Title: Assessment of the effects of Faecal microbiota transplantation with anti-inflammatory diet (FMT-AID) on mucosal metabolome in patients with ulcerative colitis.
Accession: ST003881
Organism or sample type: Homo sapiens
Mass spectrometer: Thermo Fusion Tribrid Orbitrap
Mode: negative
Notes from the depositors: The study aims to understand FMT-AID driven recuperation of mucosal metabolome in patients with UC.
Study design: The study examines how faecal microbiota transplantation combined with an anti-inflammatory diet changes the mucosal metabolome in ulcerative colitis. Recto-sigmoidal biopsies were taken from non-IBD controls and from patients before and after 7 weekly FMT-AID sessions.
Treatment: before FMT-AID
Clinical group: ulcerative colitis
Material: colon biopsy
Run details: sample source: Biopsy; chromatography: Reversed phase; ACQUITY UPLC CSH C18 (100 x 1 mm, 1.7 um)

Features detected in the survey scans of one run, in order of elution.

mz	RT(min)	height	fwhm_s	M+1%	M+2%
229.1813	9.73	8.4e4	11	-	-
357.2656	9.73	8.2e4	9	-	-
397.1879	9.73	6.8e4	11	-	-
395.2217	9.73	5.8e4	16	-	-
259.1921	9.73	5.0e4	14	-	-
295.1562	9.73	3.7e4	9	-	-
326.2345	9.73	3.6e4	9	-	-
402.2875	9.73	3.3e4	7	-	-
305.1766	9.73	3.2e4	9	-	-
518.2881	9.73	2.8e4	12	-	-
331.1921	9.73	2.4e4	21	-	-
473.2765	9.73	2.4e4	7	-	-
430.3187	9.73	2.1e4	7	-	-
235.1344	9.76	5.4e4	7	-	-
271.2286	9.76	4.8e4	11	-	-
283.2438	9.76	4.1e4	14	-	-
247.1709	9.76	2.8e4	14	-	-
313.2025	9.79	1.9e4	39	-	-
249.1502	9.82	1.9e5	7	-	-
213.1499	9.82	1.8e5	9	-	-
349.2161	9.82	1.0e5	7	-	-
383.2430	9.82	6.0e4	12	-	-
495.3340	9.82	4.5e4	35	-	-
480.2875	9.82	4.2e4	11	-	-
391.2258	9.82	4.1e4	9	-	-
423.2767	9.82	2.0e4	18	-	-
359.2235	9.85	2.4e5	18	21	-
348.2188	9.85	1.8e5	7	-	-
580.2364	9.85	1.6e5	12	31	-
381.2657	9.85	1.5e5	16	26	-
381.2271	9.85	5.9e4	9	-	-
616.2863	9.85	4.9e4	12	-	-
303.2191	9.85	4.5e4	14	-	-
367.2500	9.85	2.8e4	11	-	-
339.2182	9.85	2.2e4	12	-	-
120.0774	9.85	2.1e4	9	-	-
540.2661	9.85	2.0e4	9	-	-
480.3431	9.85	1.7e4	7	-	-
303.2437	9.88	1.5e5	12	20	-
311.1858	9.88	1.3e5	7	-	-
179.0714	9.88	1.0e5	23	-	-
488.3159	9.88	9.7e4	12	30	-
624.2977	9.88	8.0e4	14	38	-
351.1818	9.88	5.6e4	9	-	-
538.2697	9.88	4.9e4	12	-	-
453.2364	9.88	4.7e4	7	-	-
135.0311	9.88	3.7e4	12	-	-
453.1603	9.88	3.4e4	14	-	-
565.2884	9.88	2.6e4	9	-	-
778.4727	9.88	2.2e4	7	-	-
209.0668	9.88	2.0e4	170	-	-
129.0193	9.88	1.9e4	46	-	-
433.1656	9.88	1.7e4	9	-	-
387.2874	9.90	2.8e5	7	-	-
607.4747	9.90	1.5e5	9	40	-
403.2111	9.90	1.3e5	14	-	-
439.2087	9.90	1.3e5	12	29	-
313.0788	9.90	1.2e5	7	-	-
319.2283	9.90	8.9e4	14	20	-
469.3656	9.90	8.8e4	7	-	-
339.2097	9.90	6.4e4	12	-	-
315.1968	9.90	6.3e4	7	-	-
448.1568	9.90	4.8e4	12	-	-
269.1762	9.90	4.2e4	12	-	-
304.2260	9.90	4.2e4	9	-	-
75.8081	9.90	4.0e4	12	-	-
690.3975	9.90	3.8e4	11	57	-
433.1920	9.90	3.8e4	14	-	-
259.2435	9.90	3.4e4	12	-	-
490.1676	9.90	3.4e4	12	-	-
399.2217	9.90	3.3e4	11	-	-
422.1334	9.90	3.2e4	11	-	-
401.1644	9.90	2.8e4	7	-	-
341.2070	9.90	2.7e4	12	-	-
75.8088	9.90	2.7e4	11	-	-
417.2142	9.90	2.7e4	14	-	-
245.1761	9.90	2.3e4	25	-	-
418.1822	9.90	2.1e4	9	-	-
183.0299	9.90	1.7e4	23	-	-
391.2860	9.93	1.4e5	9	-	-
717.4390	9.93	1.2e5	11	52	-
459.2736	9.93	1.1e5	7	-	-
451.1642	9.93	7.3e4	14	-	-
241.1447	9.93	5.8e4	14	-	-
321.2073	9.93	5.5e4	7	-	-
678.4871	9.93	3.6e4	12	-	-
629.4569	9.93	3.3e4	9	-	-
388.2113	9.93	2.9e4	11	-	-
315.2181	9.93	2.7e4	46	-	-
303.2524	9.93	2.2e4	7	-	-
444.3338	9.96	1.7e5	7	-	-
255.2332	9.96	1.7e5	7	-	-
449.1642	9.96	7.5e4	14	-	-
432.1620	9.96	6.2e4	16	-	-
301.2393	9.96	4.7e4	11	-	-
331.1919	9.96	4.4e4	7	-	-
265.1811	9.96	3.3e4	14	-	-
281.1764	9.96	3.1e4	18	-	-
513.3444	9.96	2.0e4	28	-	-
257.1399	9.96	1.7e4	14	-	-
334.0913	9.99	1.4e5	7	-	-
201.1496	9.99	1.2e5	13	-	-
379.2107	9.99	9.8e4	7	-	-
193.9918	9.99	8.2e4	86	-	-
287.2234	9.99	6.9e4	39	-	-
282.0986	9.99	3.6e4	18	-	-
238.0722	9.99	3.4e4	9	-	-
491.2296	9.99	2.9e4	7	-	-
253.1811	9.99	2.6e4	28	-	-
511.3289	9.99	2.5e4	28	-	-
472.2467	9.99	2.3e4	83	-	-
493.3183	9.99	2.0e4	44	-	-
498.2905	9.99	1.9e4	107	-	-
345.1688	10.02	2.5e5	7	-	-
309.2076	10.02	1.1e5	18	-	-
281.2487	10.02	1.0e5	5	-	-
470.3494	10.02	9.2e4	5	-	-
278.0824	10.02	7.3e4	5	-	-
381.2266	10.02	6.5e4	9	-	-
382.2607	10.02	6.2e4	14	-	-
380.2812	10.02	4.4e4	7	-	-
323.2230	10.02	4.3e4	13	-	-
311.1797	10.02	3.1e4	18	-	-
231.1754	10.02	2.8e4	11	-	-
389.2703	10.02	2.6e4	13	-	-
297.2071	10.02	2.5e4	37	-	-
511.2575	10.02	1.8e4	124	-	-
379.1575	10.06	2.7e5	16	16	-
363.2547	10.06	2.6e5	7	20	-
435.2757	10.06	2.1e5	9	26	-
401.2662	10.06	1.9e5	7	-	-
453.3340	10.06	9.0e4	7	-	-
528.1784	10.06	8.3e4	7	-	-
173.4676	10.06	7.4e4	19	-	-
520.3782	10.06	6.5e4	23	31	-
427.1643	10.06	5.6e4	9	-	-
325.2386	10.06	5.2e4	18	-	-
347.2208	10.06	5.1e4	9	-	-
135.0310	10.06	4.4e4	11	-	-
383.1767	10.06	3.3e4	9	-	-
311.1603	10.06	2.8e4	23	-	-
295.1919	10.06	2.7e4	32	-	-
548.4097	10.06	2.5e4	42	-	-
424.1566	10.06	2.2e4	9	-	-
347.1844	10.09	2.1e5	7	-	-
255.1968	10.09	1.5e5	11	-	-
271.1917	10.09	1.5e5	9	-	-
491.2771	10.09	1.3e5	7	-	-
239.1653	10.09	1.3e5	9	-	-
354.2654	10.09	1.3e5	7	-	-
393.2653	10.09	1.2e5	5	-	-
264.0880	10.09	1.1e5	7	-	-
283.1917	10.09	9.3e4	11	-	-
341.2337	10.09	4.1e4	23	-	-
402.3594	10.09	4.0e4	9	-	-
297.1452	10.09	2.9e4	16	-	-
621.3127	10.09	2.7e4	12	-	-
429.1597	10.09	2.3e4	7	-	-
433.1284	10.09	1.9e4	26	-	-
429.2266	10.09	1.8e4	16	-	-
555.2738	10.09	1.8e4	40	-	-
183.0116	10.09	1.7e4	46	-	-
321.1460	10.09	1.7e4	23	-	-
257.1760	10.11	2.4e5	7	-	-
645.3405	10.11	1.3e5	7	38	-
247.1704	10.11	9.7e4	12	-	-
365.2701	10.11	9.1e4	7	-	-
452.3154	10.11	6.5e4	9	-	-
347.1998	10.11	5.2e4	20	-	-
408.1615	10.11	4.5e4	14	-	-
322.1663	10.11	3.4e4	9	-	-
307.1918	10.11	3.3e4	16	-	-
477.3232	10.11	3.1e4	19	-	-
325.1645	10.11	2.8e4	11	-	-
443.2577	10.14	2.0e5	7	23	-
257.2124	10.14	1.5e5	11	13	-
267.1968	10.14	1.3e5	11	-	-
265.0833	10.14	1.2e5	7	-	-
349.2388	10.14	1.1e5	7	-	-
459.2735	10.14	8.0e4	9	-	-
389.2374	10.14	6.2e4	14	-	-
341.2700	10.14	3.6e4	14	-	-
415.1453	10.14	2.4e4	16	-	-
734.5552	10.14	2.0e4	16	-	-
187.9418	10.14	1.7e4	56	-	-
543.2559	10.17	4.8e4	7	-	-
386.2918	10.17	2.8e4	9	-	-
377.2106	10.17	2.6e4	9	-	-
277.1448	10.20	2.6e5	10	14	-
221.1547	10.20	2.2e5	7	-	-
441.2500	10.20	1.1e5	16	24	-
315.1967	10.20	7.9e4	7	-	-
472.3651	10.20	7.5e4	5	-	-
239.0674	10.20	2.7e4	10	-	-
750.5307	10.20	2.7e4	56	-	-
291.1969	10.20	2.7e4	14	-	-
516.2950	10.20	2.6e4	9	-	-
414.3232	10.20	2.5e4	16	-	-
116.9306	10.20	1.7e4	7	-	-
363.2546	10.23	2.8e5	9	-	-
357.2804	10.23	2.2e5	14	21	-
305.2125	10.23	8.0e4	10	19	-
283.2645	10.23	6.9e4	9	-	-
361.2001	10.23	4.5e4	7	-	-
733.5518	10.23	3.8e4	37	-	-
687.5436	10.23	3.6e4	39	52	-
462.3000	10.23	3.4e4	10	-	-
476.3153	10.23	2.5e4	10	-	-
413.2550	10.23	2.4e4	7	-	-
370.2791	10.23	2.0e4	44	-	-
329.2700	10.23	1.8e4	10	-	-
276.1971	10.26	1.2e5	5	-	-
564.3317	10.26	1.1e5	16	34	-
316.2576	10.26	8.3e4	9	-	-
774.5309	10.26	4.5e4	42	51	-
129.9363	10.26	2.8e4	35	-	-
383.2424	10.26	2.7e4	14	-	-
173.9261	10.26	2.7e4	40	-	-
597.3060	10.26	2.6e4	47	-	-
253.0832	10.26	2.2e4	12	-	-
747.5269	10.26	2.0e4	33	-	-
620.2935	10.26	1.9e4	53	-	-
361.2389	10.29	2.8e5	7	22	-
522.2847	10.29	2.5e5	55	22	-
815.5548	10.29	1.7e5	37	47	11
165.0407	10.29	1.4e5	7	-	-
497.3493	10.29	1.2e5	12	-	-
83.0630	10.29	1.2e5	37	-	-
385.2002	10.29	1.0e5	7	-	-
83.1744	10.29	5.1e4	35	-	-
574.3137	10.29	3.6e4	7	-	-
850.5626	10.29	2.4e4	30	-	-
328.9040	10.29	2.0e4	47	-	-
102.9334	10.29	2.0e4	47	-	-
447.1444	10.29	2.0e4	19	-	-
463.3438	10.29	1.7e4	14	-	-
241.1810	10.32	2.5e5	9	13	-
285.2074	10.32	2.0e5	9	15	-
800.5466	10.32	1.8e5	37	46	-
600.5220	10.32	1.1e5	30	35	-
737.5388	10.32	1.1e5	41	47	-
337.2001	10.32	5.3e4	9	-	-
776.5469	10.32	5.3e4	39	-	-
481.2817	10.32	4.0e4	16	36	-
599.3215	10.32	3.9e4	53	32	-
819.4977	10.32	2.4e4	32	-	-
510.2835	10.32	2.2e4	63	-	-
666.5692	10.32	1.9e4	28	-	-
148.9187	10.32	1.8e4	35	-	-
581.5274	10.32	1.8e4	16	-	-
529.2814	10.35	1.6e5	7	-	-
619.2904	10.35	6.0e4	67	-	-
83.0638	10.35	4.7e4	39	-	-
297.1454	10.35	2.5e4	25	-	-
114.0560	10.35	2.1e4	102	-	-
400.3073	10.35	2.1e4	7	-	-
369.2288	10.35	2.0e4	12	-	-
83.1752	10.35	2.0e4	30	-	-
148.9389	10.35	1.7e4	44	-	-
498.3556	10.38	1.8e5	9	-	-
435.2759	10.38	1.5e5	9	-	-
339.2154	10.38	1.2e5	9	-	-
339.2544	10.38	8.1e4	7	-	-
305.1893	10.38	3.3e4	11	-	-
747.6017	10.38	1.8e4	28	-	-
567.3118	10.40	1.9e5	7	-	-
331.2050	10.40	1.5e5	5	-	-
132.8677	10.40	7.2e4	9	-	-
353.1876	10.40	4.5e4	11	-	-
134.8646	10.40	3.4e4	12	-	-
443.1573	10.40	2.7e4	14	-	-
536.3004	10.40	2.4e4	11	-	-
207.1027	10.40	2.2e4	80	-	-
371.2444	10.43	2.2e5	9	20	-
291.1606	10.43	1.9e5	14	15	-
525.3037	10.43	9.9e4	60	-	-
824.5466	10.43	9.4e4	26	51	-
439.2340	10.43	3.8e4	7	-	-
833.5138	10.43	3.8e4	39	60	-
764.5585	10.43	3.4e4	42	50	-
739.5349	10.43	3.3e4	39	-	-
381.2653	10.43	2.9e4	9	-	-
571.2899	10.43	2.8e4	56	-	-
777.5502	10.43	2.6e4	39	-	-
419.1538	10.46	1.7e5	7	-	-
402.1509	10.46	1.6e5	7	-	-
219.1391	10.46	1.5e5	7	-	-
455.2034	10.46	1.4e5	9	-	-
828.7103	10.46	9.9e4	7	-	-
377.1869	10.46	9.6e4	7	-	-
496.2691	10.46	6.5e4	60	-	-
304.1227	10.46	3.6e4	32	-	-
382.2239	10.46	2.6e4	7	-	-
763.5625	10.46	2.6e4	23	-	-
116.0716	10.46	2.0e4	69	-	-
91.0048	10.46	1.8e4	16	-	-
655.3613	10.49	2.1e5	7	-	-
411.2159	10.49	1.2e5	7	-	-
580.2880	10.49	5.8e4	5	-	-
379.2048	10.49	2.2e4	7	-	-
494.3263	10.49	2.1e4	14	-	-
478.2851	10.49	2.1e4	18	-	-
555.4834	10.52	1.3e5	30	18	-
540.3317	10.52	8.2e4	18	28	-
299.2228	10.52	3.6e4	19	-	-
760.5597	10.55	2.6e5	25	44	10
323.1716	10.55	2.2e5	7	-	-
283.2281	10.55	1.2e5	11	-	-
562.3162	10.55	9.5e4	11	-	-
355.3222	10.55	7.5e4	12	-	-
544.4513	10.55	6.0e4	37	43	35
315.1971	10.55	5.8e4	9	-	-
640.4265	10.55	5.7e4	33	44	-
586.3164	10.55	5.5e4	11	-	-
483.3197	10.55	3.6e4	10	-	-
626.5376	10.55	2.8e4	30	-	-
365.2315	10.58	2.6e5	7	18	-
474.2635	10.58	7.7e4	14	-	-
383.3174	10.58	7.0e4	14	23	-
301.1662	10.58	6.6e4	7	-	-
333.2207	10.58	4.2e4	7	-	-
552.3684	10.58	3.7e4	9	-	-
343.2857	10.58	2.5e4	7	-	-
100.9348	10.58	2.2e4	33	-	-
285.2439	10.61	2.9e5	9	15	-
826.5624	10.61	2.7e5	16	43	11
389.2317	10.61	1.7e5	7	-	-
427.2628	10.61	1.4e5	7	-	-
413.2317	10.61	1.3e5	7	20	-
416.3389	10.61	7.3e4	10	-	-
327.2331	10.61	4.0e4	7	-	-
666.4629	10.61	2.3e4	40	-	-
788.5470	10.61	2.2e4	23	-	-
155.0016	10.61	2.0e4	77	-	-
745.5519	10.64	1.5e5	17	46	-
305.1763	10.64	1.2e5	14	20	-
546.3941	10.64	8.4e4	21	33	-
566.3479	10.64	7.7e4	12	27	-
532.3031	10.67	2.1e5	9	25	-
564.2413	10.67	8.8e4	9	-	-
606.3038	10.67	6.9e4	10	-	-
518.2510	10.67	5.6e4	9	-	-
528.2875	10.67	5.3e4	7	-	-
464.2961	10.67	4.9e4	7	-	-
428.3389	10.67	3.7e4	12	-	-
560.3348	10.67	2.2e4	9	-	-
638.4778	10.67	1.8e4	12	-	-
418.3102	10.70	7.7e4	12	26	32
612.3320	10.70	7.1e4	12	33	-
333.1845	10.70	6.0e4	9	-	-
656.3196	10.70	5.8e4	12	-	-
481.3545	10.70	4.8e4	17	-	-
578.3031	10.70	4.1e4	5	-	-
589.3897	10.70	1.9e4	9	-	-
239.0599	10.73	8.7e4	7	-	-
592.2671	10.73	8.1e4	9	-	-
500.2622	10.73	6.6e4	7	-	-
496.3425	10.73	4.7e4	10	-	-
395.2446	10.73	4.6e4	7	-	-
405.1748	10.73	3.6e4	9	-	-
277.1450	10.73	3.2e4	14	-	-
373.2366	10.73	1.7e4	7	-	-
257.2126	10.76	2.3e5	10	15	-
600.2048	10.76	9.8e4	7	32	-
209.0948	10.76	9.2e4	138	-	-
494.3264	10.76	6.1e4	9	-	-
301.2386	10.76	6.0e4	9	-	-
403.1644	10.76	5.8e4	10	-	-
447.3337	10.76	5.5e4	9	-	-
323.2210	10.76	5.3e4	10	-	-
442.1674	10.76	5.2e4	9	-	-
400.1567	10.76	3.4e4	7	-	-
558.2385	10.76	3.1e4	7	-	-
287.2234	10.76	2.4e4	14	-	-
384.1618	10.76	2.4e4	9	-	-
405.1602	10.76	2.3e4	7	-	-
436.3441	10.78	1.4e5	9	-	-
408.2529	10.78	1.0e5	9	-	-
243.1968	10.78	9.6e4	11	-	-
506.2506	10.78	4.0e4	10	-	-
792.7475	10.78	2.7e4	9	-	-
503.2661	10.78	2.7e4	65	-	-
333.2804	10.81	2.8e5	14	23	-
299.2237	10.81	2.0e5	9	16	-
415.2475	10.81	1.4e5	9	-	-
747.4012	10.81	1.2e5	7	44	30
489.2618	10.81	1.1e5	7	-	-
365.2315	10.81	9.0e4	10	-	-
774.4204	10.81	5.9e4	7	-	-
371.3173	10.81	5.2e4	7	-	-
311.2592	10.81	2.6e4	12	-	-
351.1870	10.81	2.3e4	16	-	-
333.2207	10.84	1.9e5	10	16	27
632.3196	10.84	1.2e5	7	-	-
554.3031	10.84	1.2e5	9	-	-
614.3478	10.84	9.9e4	5	-	-
709.4088	10.84	7.8e4	7	-	-
383.2365	10.84	3.7e4	7	-	-
504.3106	10.84	3.5e4	10	-	-
397.1694	10.84	2.9e4	9	-	-
